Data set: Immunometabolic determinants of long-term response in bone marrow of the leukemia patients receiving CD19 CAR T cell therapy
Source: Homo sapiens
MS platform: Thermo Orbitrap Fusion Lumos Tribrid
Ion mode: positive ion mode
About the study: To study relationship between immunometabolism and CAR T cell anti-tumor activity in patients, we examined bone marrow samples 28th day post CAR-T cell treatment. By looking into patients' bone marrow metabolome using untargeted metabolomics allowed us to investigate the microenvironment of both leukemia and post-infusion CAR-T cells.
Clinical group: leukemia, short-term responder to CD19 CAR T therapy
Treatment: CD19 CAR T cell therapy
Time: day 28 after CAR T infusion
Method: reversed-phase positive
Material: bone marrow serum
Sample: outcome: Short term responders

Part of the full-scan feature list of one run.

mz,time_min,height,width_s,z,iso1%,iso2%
217.122,9.04,1.1e6,3,-,-,-
412.327,9.04,9.9e5,5,-,-,-
165.091,9.04,8.9e5,3,-,-,-
245.154,9.04,8.7e5,2,-,-,-
480.345,9.05,3.1e6,20,1,30,-
311.186,9.05,3.0e6,2,-,-,-
398.327,9.05,1.5e6,3,-,-,-
331.002,9.06,2.0e6,3,-,-,-
171.138,9.06,1.2e6,4,-,-,-
251.000,9.06,9.9e5,3,-,-,-
440.277,9.06,8.9e5,3,-,-,-
343.209,9.07,1.0e6,2,-,-,-
338.254,9.07,7.9e5,2,-,-,-
362.217,9.08,2.0e6,9,1,22,-
778.551,9.08,1.1e6,7,1,49,-
378.240,9.09,2.1e6,3,1,25,-
172.170,9.09,2.0e6,3,-,-,-
734.526,9.09,1.7e6,7,1,38,-
382.280,9.09,1.3e6,2,-,-,-
390.249,9.09,1.0e6,5,-,-,-
262.253,9.09,8.3e5,2,-,-,-
480.213,9.10,2.0e6,3,-,-,-
140.986,9.11,2.2e6,21,-,-,-
330.337,9.11,1.2e6,2,-,-,-
690.500,9.13,2.0e6,8,1,35,-
448.342,9.14,8.2e5,2,-,-,-
112.018,9.16,4.6e6,29,-,-,-
194.118,9.16,4.1e6,3,-,-,-
548.371,9.16,1.0e6,15,-,-,-
559.392,9.16,8.8e5,7,2,68,-
646.474,9.17,2.5e6,7,1,37,-
515.366,9.17,1.3e6,7,-,-,-
537.379,9.17,1.2e6,8,2,60,-
285.095,9.18,1.5e6,3,-,-,-
378.212,9.19,2.6e6,3,1,19,-
124.087,9.19,1.2e6,30,-,-,-
140.986,9.19,2.9e6,3,-,-,-
515.868,9.19,8.3e5,6,-,-,-
602.447,9.20,3.3e6,7,1,39,-
471.340,9.20,2.1e6,6,2,47,-
